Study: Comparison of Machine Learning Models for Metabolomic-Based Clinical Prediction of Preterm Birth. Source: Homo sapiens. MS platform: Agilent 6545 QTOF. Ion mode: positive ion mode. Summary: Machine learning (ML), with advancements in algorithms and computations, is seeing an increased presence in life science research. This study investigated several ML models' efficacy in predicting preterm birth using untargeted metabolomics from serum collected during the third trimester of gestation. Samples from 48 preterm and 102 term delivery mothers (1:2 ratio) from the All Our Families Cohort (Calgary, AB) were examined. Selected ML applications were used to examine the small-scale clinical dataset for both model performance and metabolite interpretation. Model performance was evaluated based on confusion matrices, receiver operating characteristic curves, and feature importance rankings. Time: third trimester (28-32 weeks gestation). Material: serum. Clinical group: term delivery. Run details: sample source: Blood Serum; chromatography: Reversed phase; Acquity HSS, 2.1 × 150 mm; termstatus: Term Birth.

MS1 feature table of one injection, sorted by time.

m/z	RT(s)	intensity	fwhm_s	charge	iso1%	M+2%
145.070	307	4.3e3	7	-	-	-
124.557	307	3.0e3	7	-	-	-
745.418	307	1.7e3	3	1	46	-
384.203	307	7.1e3	3	2	34	-
381.725	307	3.9e3	3	2	38	-
373.212	307	1.5e3	4	2	29	-
927.548	307	2.5e3	13	-	-	-
213.146	307	1.2e3	4	-	-	-
934.552	307	9.8e2	17	1	77	-
983.080	308	1.7e3	12	2	159	-
287.145	308	4.3e3	13	-	-	-
207.062	308	2.3e3	4	1	21	-
228.120	308	1.6e3	4	-	-	-
984.083	308	1.3e3	14	2	67	-
990.586	308	1.0e3	16	2	63	-
483.292	309	1.2e3	4	1	33	-
353.104	309	1.0e3	4	-	-	-
167.070	309	1.1e3	4	-	-	-
935.054	309	9.2e2	15	-	-	-
157.133	310	5.0e3	3	1	9	-
247.093	310	1.2e3	8	-	-	-
224.185	311	1.2e3	10	-	-	-
391.193	311	1.1e3	4	2	50	-
789.446	311	1.1e3	4	1	41	-
163.549	311	9.9e2	3	-	-	-
406.216	312	6.9e3	3	2	33	-
403.738	312	3.4e3	4	2	45	-
240.120	312	4.3e3	3	-	-	-
187.084	312	2.8e3	3	-	-	-
131.085	312	1.7e3	4	-	-	-
395.225	312	1.2e3	3	2	31	-
224.125	312	4.3e3	3	-	-	-
165.102	312	3.4e3	3	1	11	-
249.078	312	1.5e3	3	-	-	-
267.155	313	3.8e3	4	-	-	-
164.104	313	3.6e3	4	-	-	-
285.130	313	3.4e3	4	1	19	-
405.208	313	3.2e3	8	-	-	-
232.985	313	5.2e3	9	-	-	-
267.994	313	1.9e3	9	-	-	-
553.318	313	1.7e3	5	1	27	-
188.083	313	1.4e3	3	-	-	-
107.512	313	1.1e3	4	-	-	-
222.110	313	1.0e3	4	-	-	-
167.106	313	3.1e3	4	1	15	-
150.091	313	3.0e3	5	1	11	-
135.044	313	1.6e3	4	-	-	-
249.132	313	1.5e3	3	-	-	-
194.117	313	9.5e2	4	-	-	-
430.299	314	2.1e3	8	-	-	-
202.143	314	1.2e3	4	-	-	-
173.080	315	2.7e3	4	-	-	-
455.187	315	1.8e3	2	-	-	-
670.993	315	1.4e3	4	3	147	-
324.169	315	1.2e3	5	-	-	-
291.111	315	5.9e3	10	1	14	-
208.130	315	2.0e3	5	-	-	-
234.133	315	1.4e3	4	1	26	-
255.120	315	4.7e3	7	1	13	-
131.107	315	1.2e3	8	-	-	-
312.143	315	1.1e3	5	-	-	-
295.150	315	2.7e3	12	1	15	-
403.192	315	1.7e3	4	1	22	-
283.114	316	3.5e3	4	1	13	-
243.120	316	3.4e3	5	1	14	-
123.057	316	3.2e3	9	-	-	-
130.122	316	2.7e3	3	-	-	-
316.172	316	1.8e3	5	-	-	-
417.238	316	1.1e3	3	2	40	-
425.752	316	3.1e3	4	2	41	-
885.520	316	1.0e3	12	-	-	-
428.229	316	4.9e3	4	2	38	-
413.206	316	1.0e3	3	2	41	-
318.195	317	2.0e3	9	-	-	-
386.240	317	1.4e3	5	1	20	-
497.308	317	1.1e3	6	1	35	-
321.130	317	3.6e3	7	1	17	-
227.089	318	3.5e3	3	1	11	-
210.146	318	1.2e3	3	-	-	-
389.179	318	9.9e2	7	-	-	-
353.119	318	3.6e3	3	1	17	-
223.072	318	1.1e3	7	-	-	-
383.202	318	1.7e3	4	-	-	-
239.126	319	3.3e3	4	1	12	-
287.124	319	1.1e3	4	-	-	-
597.343	319	9.5e2	5	-	-	-
327.140	320	2.2e3	4	1	17	-
450.242	320	5.0e3	4	2	38	-
474.325	320	1.8e3	7	1	33	-
186.148	320	1.7e3	4	-	-	-
447.764	320	3.0e3	3	2	44	-
449.234	320	2.3e3	8	-	-	-
227.162	320	9.3e2	5	-	-	-
223.093	321	4.3e3	8	1	13	-
231.023	321	2.6e3	3	-	-	-
256.094	321	9.6e2	4	-	-	-
435.219	321	9.3e2	4	2	45	-
236.125	321	1.0e3	4	-	-	-
191.067	321	9.3e2	4	-	-	-
245.114	322	3.2e3	3	1	14	-
171.049	322	1.1e3	4	-	-	-
240.193	322	5.0e3	3	1	14	-
293.135	322	2.0e3	9	-	-	-
265.103	322	1.4e3	7	-	-	-
356.263	322	1.0e3	8	-	-	-
174.185	323	1.2e3	3	-	-	-
153.090	323	2.4e3	11	-	-	-
209.048	323	1.7e3	12	-	-	-
362.222	323	2.4e3	9	1	21	-
447.218	323	1.8e3	3	1	24	-
215.065	324	5.4e3	5	1	11	-
472.255	324	3.6e3	3	2	39	-
469.777	324	2.4e3	3	2	53	-
113.059	324	1.2e3	4	-	-	-
167.038	324	1.1e3	9	-	-	-
223.130	324	3.2e3	4	-	-	-
277.140	324	1.8e3	3	1	20	-
263.148	324	1.8e3	3	-	-	-
219.098	325	7.1e3	3	1	13	-
280.174	325	2.0e3	3	1	17	-
197.116	325	3.4e3	3	1	12	-
331.171	325	2.1e3	12	-	-	-
197.078	326	2.4e3	4	-	-	-
652.722	326	1.1e3	4	2	56	-
630.740	326	3.8e3	4	2	63	-
237.109	326	2.8e3	15	-	-	-
369.150	326	2.4e3	4	-	-	-
641.731	326	1.5e3	4	2	59	-
518.352	326	1.2e3	7	1	32	-
523.307	327	5.7e3	7	-	-	-
646.708	327	1.5e3	4	2	60	-
657.697	327	1.2e3	4	2	62	-
649.713	327	1.2e3	4	2	79	-
254.138	327	1.1e3	5	-	-	-
107.070	327	1.7e3	4	-	-	-
209.114	327	6.9e3	5	1	12	-
223.169	327	5.9e3	3	1	15	-
247.088	327	1.6e3	4	-	-	-
494.268	328	3.2e3	4	2	45	-
241.203	328	3.0e3	4	2	34	-
324.170	328	2.5e3	4	-	-	-
355.135	328	2.0e3	5	1	18	-
493.260	328	2.0e3	7	-	-	-
221.078	328	1.8e3	5	1	16	-
524.310	328	1.1e3	8	-	-	-
491.791	328	2.1e3	3	2	52	-
241.104	328	3.0e3	5	1	13	-
282.205	328	1.9e3	4	1	17	-
313.124	328	9.3e2	4	-	-	-
279.119	329	2.1e3	9	1	24	-
386.240	329	9.3e2	3	-	-	-
312.177	329	2.4e3	3	-	-	-
287.145	329	2.6e3	5	1	16	-
123.080	330	4.1e3	4	1	12	-
400.289	330	2.1e3	9	1	23	-
347.202	330	1.4e3	3	-	-	-
262.237	330	4.0e3	3	1	17	-
125.096	330	2.5e3	4	-	-	-
255.057	330	1.4e3	6	-	-	-
249.145	330	1.3e3	4	-	-	-
213.049	330	1.1e3	4	-	-	-
403.169	330	1.1e3	3	-	-	-
208.085	331	6.4e3	3	2	22	-
415.162	331	4.7e3	3	1	19	-
273.168	331	4.1e3	3	-	-	-
125.541	331	2.8e3	5	-	-	-
284.056	331	2.2e3	4	-	-	-
255.158	331	1.3e3	2	-	-	-
139.006	331	3.9e3	4	-	-	-
421.179	331	3.8e3	2	1	15	-
171.101	331	3.8e3	4	1	12	-
268.085	331	2.4e3	4	-	-	-
283.049	331	1.5e3	4	-	-	-
491.244	331	1.4e3	4	1	25	-
191.115	331	1.3e3	7	-	-	-
309.166	331	2.4e3	8	1	17	-
180.033	331	2.4e3	4	-	-	-
516.281	331	2.1e3	4	2	51	-
513.804	331	1.8e3	3	2	55	-
135.048	331	1.1e3	4	-	-	-
309.130	332	4.5e3	4	1	16	-
223.130	332	3.7e3	10	-	-	-
234.205	332	2.8e3	3	1	15	-
216.195	332	1.5e3	3	-	-	-
233.137	332	1.8e3	4	1	14	-
156.560	332	1.1e3	3	-	-	-
215.127	333	3.4e3	5	1	12	-
375.197	333	2.4e3	10	-	-	-
453.174	333	1.6e3	3	-	-	-
567.333	333	3.5e3	7	1	24	-
277.101	334	1.7e3	6	-	-	-
271.151	334	5.7e3	12	1	15	-
537.286	334	1.1e3	8	-	-	-
183.101	334	9.6e2	10	-	-	-
101.059	335	2.5e3	6	-	-	-
268.151	335	1.1e3	3	-	-	-
160.991	335	6.4e3	3	1	8	-
235.153	335	3.2e3	6	1	13	-
283.151	335	2.7e3	4	1	16	-
231.170	335	2.1e3	4	1	16	-
538.293	335	2.1e3	4	2	53	-
206.115	335	1.7e3	4	-	-	-
535.816	335	1.3e3	3	-	-	-
236.112	335	1.0e3	4	-	-	-
262.987	335	9.7e2	4	-	-	-
202.017	335	3.4e3	4	-	-	-
208.034	335	2.1e3	4	-	-	-
329.155	335	2.1e3	13	-	-	-
217.989	335	1.7e3	3	-	-	-
247.057	335	1.3e3	3	-	-	-
234.993	336	9.4e2	4	-	-	-
563.198	336	3.5e3	4	1	21	62
197.115	336	2.6e3	5	-	-	-
312.149	336	2.5e3	12	-	-	-
611.359	337	2.1e3	7	-	-	-
331.150	337	1.6e3	4	1	24	-
244.154	337	1.4e3	8	-	-	-
285.166	337	2.8e3	3	1	18	-
535.270	337	1.1e3	3	-	-	-
221.078	338	3.9e3	3	1	10	-
267.120	338	2.8e3	14	-	-	-
250.112	338	1.1e3	10	-	-	-
271.114	338	3.8e3	5	1	16	-
307.150	338	2.8e3	6	-	-	-
444.314	338	2.6e3	8	-	-	-
238.141	338	2.6e3	3	-	-	-
99.080	338	1.9e3	3	-	-	-
560.307	338	1.7e3	3	2	51	-
172.028	338	1.5e3	4	-	-	-
186.221	338	1.4e3	5	-	-	-
557.829	338	1.3e3	4	2	51	-
126.548	338	1.3e3	7	-	-	-
191.127	338	1.2e3	3	-	-	-
155.106	338	1.2e3	9	-	-	-
174.127	338	1.1e3	20	-	-	-
217.081	338	5.7e3	6	1	12	-
167.118	338	5.2e3	4	-	-	-
275.079	338	4.2e3	4	1	12	-
131.001	338	3.5e3	4	-	-	-
210.102	338	3.3e3	3	2	18	-
188.000	338	1.6e3	4	-	-	-
235.093	338	1.4e3	10	-	-	-
292.069	338	1.1e3	4	-	-	-
135.554	339	2.6e3	4	-	-	-
391.228	339	1.5e3	3	-	-	-
127.112	339	1.4e3	5	-	-	-
109.101	339	2.4e3	7	1	13	-
244.262	339	1.5e3	4	-	-	-
208.130	339	3.3e3	9	-	-	-
419.223	339	2.7e3	9	-	-	-
303.119	339	1.6e3	3	1	24	-
497.197	340	2.4e3	3	1	25	-
162.091	340	1.5e3	4	-	-	-
101.950	340	9.4e2	18	-	-	-
265.140	340	3.4e3	5	-	-	-
416.314	340	1.5e3	3	1	28	-
191.032	340	1.2e3	4	-	-	-
169.050	340	1.1e3	3	-	-	-
339.140	340	9.5e2	5	-	-	-
213.110	341	3.0e3	6	-	-	-
234.112	341	1.9e3	3	-	-	-
235.130	341	1.7e3	4	-	-	-
582.319	341	1.3e3	3	2	63	-
579.843	341	1.1e3	3	2	66	-
177.088	341	1.7e3	6	-	-	-
205.083	342	2.4e3	9	-	-	-
198.149	342	5.8e3	3	1	12	-
233.200	342	1.6e3	4	1	21	-
243.156	342	1.1e3	8	-	-	-
655.385	342	1.0e3	6	1	33	-
475.206	343	4.1e3	3	1	25	-
339.186	343	1.2e3	6	-	-	-
488.341	343	2.3e3	8	-	-	-
224.185	344	3.7e3	3	-	-	-
291.114	344	1.2e3	3	-	-	-
423.197	344	1.1e3	4	1	31	-
177.127	344	9.6e2	4	-	-	-
267.156	344	1.7e3	5	-	-	-
139.111	344	1.2e3	7	-	-	-
199.094	344	1.0e3	16	-	-	-
192.065	344	9.7e2	4	-	-	-
176.070	345	3.0e3	3	1	11	-
232.093	345	9.9e2	4	-	-	-
250.141	345	2.9e3	3	-	-	-
489.161	345	2.3e3	9	1	22	71
130.065	345	2.0e3	3	-	-	-
249.145	345	9.3e2	5	-	-	-
541.224	345	3.0e3	3	1	24	-
228.159	346	1.6e3	4	-	-	-
310.200	346	1.5e3	4	1	21	-
253.140	346	2.9e3	11	-	-	-
245.174	346	2.2e3	3	1	21	-
333.213	346	1.6e3	6	-	-	-
361.202	346	1.0e3	7	-	-	-
463.249	346	2.5e3	8	1	24	-
240.092	346	1.3e3	14	-	-	-
435.254	346	1.3e3	3	-	-	-
355.125	347	5.1e3	3	1	17	-
155.046	347	2.2e3	3	-	-	-
241.140	347	1.4e3	14	-	-	-
369.150	347	1.2e3	5	-	-	-
309.226	347	4.1e3	7	1	16	-
301.117	347	2.5e3	3	1	18	-
174.090	347	1.8e3	7	2	19	-
397.145	347	1.4e3	5	-	-	-
242.247	347	1.0e3	8	-	-	-
311.109	347	9.3e2	7	-	-	-
210.112	347	5.8e3	3	1	11	-
273.166	347	1.1e3	4	-	-	-
246.094	348	2.0e3	4	-	-	-
299.145	348	1.3e3	14	-	-	-
257.098	348	1.1e3	18	-	-	-
343.135	348	4.0e3	4	1	14	-
393.178	348	2.1e3	6	-	-	-
301.161	348	2.3e3	10	-	-	-
309.129	348	2.1e3	5	1	20	-
300.215	348	1.1e3	4	-	-	-
213.159	348	9.3e2	3	-	-	-
216.159	349	1.6e3	3	-	-	-
538.326	349	1.7e3	8	-	-	-
169.086	349	1.4e3	10	-	-	-
421.221	349	1.2e3	4	1	29	-
287.145	349	2.7e3	10	1	13	-
269.099	350	2.5e3	5	1	14	-
532.367	350	2.0e3	8	-	-	-
206.115	350	2.0e3	3	-	-	-
507.276	350	1.7e3	9	1	28	-
274.140	350	9.9e2	4	-	-	-
222.113	350	9.4e2	5	-	-	-
189.105	350	1.8e3	4	-	-	-
585.249	350	1.7e3	4	1	31	-
86.517	350	9.3e2	6	-	-	-
112.990	351	1.2e3	5	-	-	-
223.048	351	1.1e3	3	-	-	-
273.069	351	9.6e2	3	-	-	-
99.080	351	6.9e3	5	1	8	-
172.028	351	5.1e3	5	1	9	-
188.000	351	4.6e3	5	1	8	21
191.128	351	3.3e3	3	-	-	-
218.087	351	2.4e3	3	2	24	-
251.088	351	2.3e3	10	1	17	-
155.038	351	2.0e3	4	-	-	-
202.112	351	1.7e3	4	2	36	-
229.077	351	1.6e3	5	-	-	-
297.061	351	1.6e3	4	-	-	-
297.170	351	1.5e3	3	2	31	-
321.123	351	1.2e3	3	-	-	-
156.050	351	9.3e2	5	-	-	-
205.082	351	6.5e3	3	1	12	-
434.158	351	4.3e3	3	1	27	-
292.069	351	3.9e3	5	1	10	-
482.189	351	3.9e3	3	1	17	-
281.097	351	3.1e3	4	1	11	-
247.085	351	3.1e3	3	-	-	-
71.085	351	3.0e3	5	-	-	-
405.205	351	2.7e3	3	1	21	12
343.066	351	2.6e3	3	1	12	-
136.056	351	1.7e3	5	-	-	-
291.051	351	1.7e3	4	-	-	-
337.093	351	1.5e3	3	-	-	-
425.211	351	1.4e3	3	1	25	-
419.194	351	1.3e3	3	-	-	-
156.068	351	1.2e3	5	-	-	-
291.119	351	1.1e3	7	-	-	-
107.966	351	9.4e2	4	-	-	-
219.098	352	3.2e3	6	1	13	-
237.109	352	2.6e3	7	-	-	-
161.064	352	1.9e3	6	-	-	-
212.097	352	1.6e3	3	-	-	-
582.352	352	1.4e3	8	1	23	-
290.044	352	1.4e3	6	-	-	-
295.114	352	3.6e3	4	1	14	-
244.263	352	1.2e3	3	-	-	-
289.147	352	9.8e2	3	-	-	-
203.066	352	6.1e3	3	1	12	-
351.134	352	1.3e3	3	-	-	-
430.330	353	1.7e3	3	1	27	-
194.088	353	1.3e3	3	-	-	-
329.192	353	6.0e3	6	-	-	-
235.092	353	3.7e3	7	-	-	-
345.187	353	1.8e3	10	-	-	-
241.104	354	5.8e3	4	1	12	-
581.349	354	5.6e3	8	-	-	-
576.393	354	1.4e3	8	1	28	-
367.134	354	1.1e3	4	-	-	-
259.151	354	4.0e3	4	1	14	-
179.599	354	1.3e3	3	-	-	-
265.103	354	1.1e3	7	-	-	-
105.051	355	1.8e3	4	-	-	-
214.075	355	1.1e3	4	-	-	-
363.272	355	2.0e3	2	1	22	-
224.161	355	1.5e3	4	-	-	-
629.276	355	1.5e3	3	1	28	-
305.135	355	9.8e2	5	-	-	-
301.117	356	1.2e3	4	-	-	-
161.096	356	9.3e2	3	-	-	-
229.141	356	5.5e3	4	-	-	-
355.125	356	2.9e3	3	1	18	-
551.302	356	1.5e3	8	-	-	-
279.156	357	1.6e3	14	-	-	-
